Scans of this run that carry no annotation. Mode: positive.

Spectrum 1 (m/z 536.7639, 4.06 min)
strong (>30%): 255.208 414.333 432.344 457.201 457.703 527.758 528.260
medium (5-30%): 85.028 91.039 97.028 115.037 127.038 133.048 145.048 149.094 161.130 163.058 256.211 273.218 274.221 415.332 433.347 435.270 436.272 458.205 528.759 536.762
weak (<5%): 147.114 529.263

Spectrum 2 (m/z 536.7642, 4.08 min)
strong (>30%): 145.047 255.209 414.332 432.344 457.203 457.704 527.759 528.261
medium (5-30%): 73.029 85.028 91.039 97.027 115.039 127.038 133.049 145.097 147.115 149.092 161.131 163.037 163.058 243.063 243.099 256.212 273.217 274.223 412.315 415.335 430.329 433.349 435.269 458.209 506.185 528.765 536.761
weak (<5%): 526.751

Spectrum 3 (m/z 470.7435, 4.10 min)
strong (>30%): 432.344 461.738 462.240 470.743
medium (5-30%): 140.105 145.048 162.126 391.181 414.332 433.347 452.734 453.234 462.741
weak (<5%): 85.028 127.037 347.092 396.322 415.336

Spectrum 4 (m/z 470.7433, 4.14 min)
strong (>30%): 432.343 461.738 462.240 470.743
medium (5-30%): 85.028 127.037 140.105 145.048 162.126 391.181 414.333 433.347 452.733 453.234 462.741
weak (<5%): 97.027 163.129 347.091 391.682 396.322 415.336

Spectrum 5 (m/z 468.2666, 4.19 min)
strong (>30%): 432.343 461.739 462.239
medium (5-30%): 85.028 97.027 127.038 140.105 145.048 162.125 347.094 391.181 396.325 414.333 433.346 452.733 453.233 462.741
weak (<5%): 147.117 434.352

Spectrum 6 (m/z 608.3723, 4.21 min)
strong (>30%): 86.096 156.075 227.138 269.159 340.220 608.372
medium (5-30%): 110.070 161.132 177.053 179.045 199.144 228.140 251.145 255.208 270.164 273.222 299.085 303.048 312.224 325.106 341.223 351.083 426.186 435.271 436.280 444.195 574.369 576.384 578.402 590.367 591.362 592.377 593.383 594.405 606.256 606.393

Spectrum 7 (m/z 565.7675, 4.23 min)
strong (>30%): 457.203 526.751 535.756 536.258
medium (5-30%): 85.028 97.028 115.038 121.063 127.038 145.048 161.131 163.058 255.209 273.219 430.329 431.332 457.704 458.205 490.349 491.353 512.238 512.739 527.253 527.754 536.759 545.343 556.762 557.263 565.767
weak (<5%): 412.318 537.260

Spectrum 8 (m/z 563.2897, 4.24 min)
strong (>30%): 457.202 526.751 535.756 536.258
medium (5-30%): 97.027 115.038 121.064 127.037 133.048 145.048 161.130 163.058 255.208 430.328 431.331 457.704 490.349 491.352 512.239 512.739 527.252 527.754 536.758 545.343 556.760
weak (<5%): 85.028 273.218 412.316 435.271

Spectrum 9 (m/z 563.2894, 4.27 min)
strong (>30%): 457.202 526.752 535.756 536.258
medium (5-30%): 85.028 97.028 115.038 121.064 127.038 145.047 161.131 163.058 255.210 273.220 412.318 430.329 431.334 435.268 457.703 490.348 491.353 512.237 512.740 527.253 527.757 536.758 545.343 556.757 557.266
weak (<5%): 133.048 161.094 165.089 456.192 472.338 517.745 518.243

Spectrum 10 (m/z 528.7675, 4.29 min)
strong (>30%): 416.349 528.766
medium (5-30%): 97.028 115.036 127.038 145.048 161.134 255.209 273.218 417.350 426.334 457.203 457.701 519.760 520.264 525.742 526.248 526.749
weak (<5%): 85.028 91.038 107.084 109.027 133.046 147.113 163.040 163.062 177.055 273.070 414.337 427.336 458.211 479.128 481.197 482.196 526.197 527.201

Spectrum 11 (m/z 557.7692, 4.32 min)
strong (>30%): 414.332 457.202 474.353 527.759 528.260
medium (5-30%): 85.028 91.038 97.028 115.038 120.080 127.038 131.084 133.048 145.048 149.094 161.131 163.057 163.110 255.208 256.214 273.218 385.308 415.338 435.271 457.704 458.206 475.358 513.250 518.753 519.250 519.750 528.760 547.357 548.360 548.765 557.768

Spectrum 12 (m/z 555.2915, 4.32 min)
strong (>30%): 414.334 457.202 474.353 527.759 528.260
medium (5-30%): 85.028 97.028 115.038 120.080 127.037 133.048 145.048 149.094 161.131 163.039 163.058 163.109 255.208 256.211 267.149 273.219 288.133 385.306 415.337 435.271 457.703 458.206 475.356 513.245 518.755 519.249 528.763 547.360 548.763
weak (<5%): 131.084 274.221

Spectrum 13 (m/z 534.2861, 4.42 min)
strong (>30%): 243.100 255.209 457.203 457.704 527.759
medium (5-30%): 85.027 97.026 115.037 127.038 133.048 140.105 145.048 147.115 161.131 163.056 244.103 256.213 273.219 414.334 415.327 432.344 433.349 435.272 436.275 458.208 512.755 526.750 527.254 528.261 528.760
weak (<5%): 91.039 145.100 159.115 162.133 412.319

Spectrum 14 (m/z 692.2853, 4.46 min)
strong (>30%): 97.028 145.049 204.064 257.077 339.179 384.193 397.303 399.200 404.697 405.204 423.078 441.092 464.209 465.219 474.166 537.240 555.116 573.127 627.274 627.771 641.214 642.223 659.230 684.288 692.284
medium (5-30%): 85.028 115.038 127.037 133.050 163.039 287.101 405.702 464.712 556.123 623.203 626.267

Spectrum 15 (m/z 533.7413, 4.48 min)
strong (>30%): 124.038 140.106 161.131 255.209 457.203 457.704 526.753 533.740
medium (5-30%): 85.028 97.028 107.083 115.037 127.039 133.099 145.048 145.099 147.115 160.076 162.133 163.059 253.191 256.208 257.079 271.203 273.219 412.317 426.297 427.303 430.326 435.271 456.191 458.206 512.755 524.735 527.253 527.752

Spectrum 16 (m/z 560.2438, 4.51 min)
strong (>30%): 423.077 441.088
medium (5-30%): 85.028 127.038 145.047 147.114 154.085 159.116 161.129 219.016 237.027 253.193 254.195 255.208 261.025 279.035 345.044 363.056 381.067 395.293 396.296 397.308 424.080 442.092 457.202 457.704 470.213 488.335 527.759 528.261 543.755 544.256 557.764
weak (<5%): 213.162 558.271

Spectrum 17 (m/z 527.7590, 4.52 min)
strong (>30%): 527.759
medium (5-30%): 85.027 115.038 127.038 137.096 140.104 145.048 147.114 161.131 253.198 255.209 256.217 273.218 414.335 415.338 416.346 430.330 457.203 519.761
weak (<5%): 97.027 105.070 129.101 145.099 165.086 274.223 367.199 412.312 413.323 417.346 431.333 435.274 457.717 518.751 519.268 520.249 520.764

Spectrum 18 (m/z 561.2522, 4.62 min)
strong (>30%): 423.079 441.088
medium (5-30%): 127.038 159.115 161.129 163.039 201.006 253.193 255.208 256.210 272.062 273.217 279.035 363.050 381.068 399.325 424.079 442.094 457.201 457.704 471.220 527.763 528.262 561.253
weak (<5%): 86.095 120.079 133.098 145.048 219.012 261.025 263.051 285.260 345.047 423.362 528.763 559.291

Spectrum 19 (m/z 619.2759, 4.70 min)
strong (>30%): 477.985 540.002 558.013
medium (5-30%): 155.104 255.208 279.038 289.941 331.950 351.957 393.966 411.078 413.973 415.971 455.986 457.979 475.989 541.004 619.277
weak (<5%): 173.117 261.026 269.934 333.947 353.955

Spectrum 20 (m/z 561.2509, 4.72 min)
strong (>30%): 255.208 423.078 441.088
medium (5-30%): 97.027 109.101 121.098 127.037 145.046 147.115 159.110 177.053 219.016 237.024 256.213 261.027 263.053 272.062 279.037 321.049 345.045 363.058 381.068 381.312 399.323 400.328 424.080 442.092 453.080 457.200 471.220 471.721 488.370 526.260 534.766 535.273 561.250

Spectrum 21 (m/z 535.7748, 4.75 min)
strong (>30%): 535.774
medium (5-30%): 430.365 457.202 526.769 527.267
weak (<5%): 84.079 85.028 97.027 111.080 115.038 127.038 128.106 133.048 138.127 140.142 145.048 145.100 147.116 159.116 161.130 163.058 255.208 256.213 273.219 412.356 431.367 432.370 454.747 455.251 457.703 458.204 469.752 470.256 479.133 527.770 528.273

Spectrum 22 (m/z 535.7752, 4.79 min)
strong (>30%): 535.773
medium (5-30%): 85.027 127.038 140.107 145.047 161.131 241.083 242.089 255.206 273.216 274.220 325.114 430.364 435.274 457.204 526.772 527.272
weak (<5%): 105.074 115.039 129.101 163.035 163.061 173.126 356.182 413.319 417.323 431.372 457.712 527.760 528.272

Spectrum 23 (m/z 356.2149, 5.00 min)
strong (>30%): 191.033
medium (5-30%): 163.038 177.015 219.026 237.035
weak (<5%): 135.045 165.017 192.034

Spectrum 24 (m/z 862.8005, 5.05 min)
strong (>30%): 157.132 185.126 331.122
medium (5-30%): 86.095 129.100 147.110 186.131 189.089 200.138 215.136 217.080 242.182 260.195 286.101 286.171 304.112 401.202 416.214 417.194 430.300 444.204 445.206 470.212 471.250 498.220 515.242 583.306 615.377 628.320 714.899 730.404 831.277 831.453 832.284 857.128 862.803

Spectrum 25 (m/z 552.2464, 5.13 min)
strong (>30%): 272.063 423.078 441.088 552.247
medium (5-30%): 121.099 135.115 149.131 161.131 182.031 201.005 219.014 231.210 255.209 261.026 263.057 279.037 345.047 363.057 381.067 399.325 424.081 425.081 442.092
weak (<5%): 191.038 237.027 242.056 315.228 321.049 453.090

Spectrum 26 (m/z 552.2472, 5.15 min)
strong (>30%): 272.064 423.079 441.088
medium (5-30%): 127.039 135.117 149.132 161.133 182.033 219.016 231.211 237.027 255.209 256.214 261.028 263.058 279.038 363.056 381.065 399.324 424.081 442.082 443.093 552.250
weak (<5%): 147.116 201.008 389.072

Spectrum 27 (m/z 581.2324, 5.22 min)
strong (>30%): 273.218
medium (5-30%): 147.116 161.130 255.209 274.220 417.335 418.340
weak (<5%): 145.100 579.349

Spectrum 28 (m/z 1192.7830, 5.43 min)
strong (>30%): 200.137 228.132
medium (5-30%): 86.095 116.068 141.101 155.116 183.111 201.141 229.150 341.215
weak (<5%): 136.074

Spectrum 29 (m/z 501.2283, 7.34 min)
strong (>30%): 160.074
medium (5-30%): 161.076 164.962 182.972 200.983 218.991 238.998 319.194 337.204 338.208 473.194 501.227
weak (<5%): 257.011 427.188

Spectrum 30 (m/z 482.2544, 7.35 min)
strong (>30%): 148.996 337.272
medium (5-30%): 95.085 109.101 127.014 137.131 183.041 338.278
weak (<5%): 155.009 223.032

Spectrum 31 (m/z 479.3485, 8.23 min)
strong (>30%): 479.349

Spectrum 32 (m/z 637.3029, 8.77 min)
strong (>30%): 393.085 525.179 581.241 582.243 637.302
medium (5-30%): 147.115 337.021 394.089 469.116 526.181 583.248

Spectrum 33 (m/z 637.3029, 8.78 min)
strong (>30%): 337.022 393.084 525.178 581.240 582.244 637.303
medium (5-30%): 147.116 394.089 469.115 526.182 583.248
weak (<5%): 239.045 338.025

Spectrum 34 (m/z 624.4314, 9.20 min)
strong (>30%): 622.027
medium (5-30%): 540.005
weak (<5%): 477.988

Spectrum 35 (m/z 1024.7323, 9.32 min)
strong (>30%): 426.237 621.483 719.461
medium (5-30%): 120.965 306.278 307.282 328.260 427.244 599.503 600.507 622.483 720.464 721.477 1024.733
weak (<5%): 428.248 439.227 623.487

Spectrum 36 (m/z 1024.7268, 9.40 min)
strong (>30%): 426.237 621.483 719.459
medium (5-30%): 120.964 306.279 307.281 308.296 328.260 427.241 599.504 600.500 622.486 720.465 721.464 1024.726
weak (<5%): 439.223 601.512

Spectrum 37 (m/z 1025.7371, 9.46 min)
strong (>30%): 426.238 621.482 719.461
medium (5-30%): 120.965 306.279 328.263 427.238 428.246 599.501 600.503 601.516 622.486 720.465 721.470 1025.733
weak (<5%): 623.488

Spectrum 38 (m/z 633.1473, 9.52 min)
strong (>30%): 633.147
medium (5-30%): 223.062 225.043 287.003 299.070 300.061 301.060 355.067 356.069 357.067 358.068
weak (<5%): 224.064 227.042 285.011 359.031 361.020 373.097

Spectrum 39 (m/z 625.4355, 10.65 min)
strong (>30%): 622.028
medium (5-30%): 477.989 540.005 623.030
weak (<5%): 558.015

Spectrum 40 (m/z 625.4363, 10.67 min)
strong (>30%): 622.028
medium (5-30%): 477.989 540.005 623.031
weak (<5%): 558.017

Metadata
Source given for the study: food metagenome
Mass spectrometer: maXis
Study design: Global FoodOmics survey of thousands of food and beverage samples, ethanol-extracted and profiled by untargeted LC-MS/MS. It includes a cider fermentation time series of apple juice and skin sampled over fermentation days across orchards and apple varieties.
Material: food
Extract: ethanol-water
Method: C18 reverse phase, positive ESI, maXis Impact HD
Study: GFOP - Food - Plate1-26;28
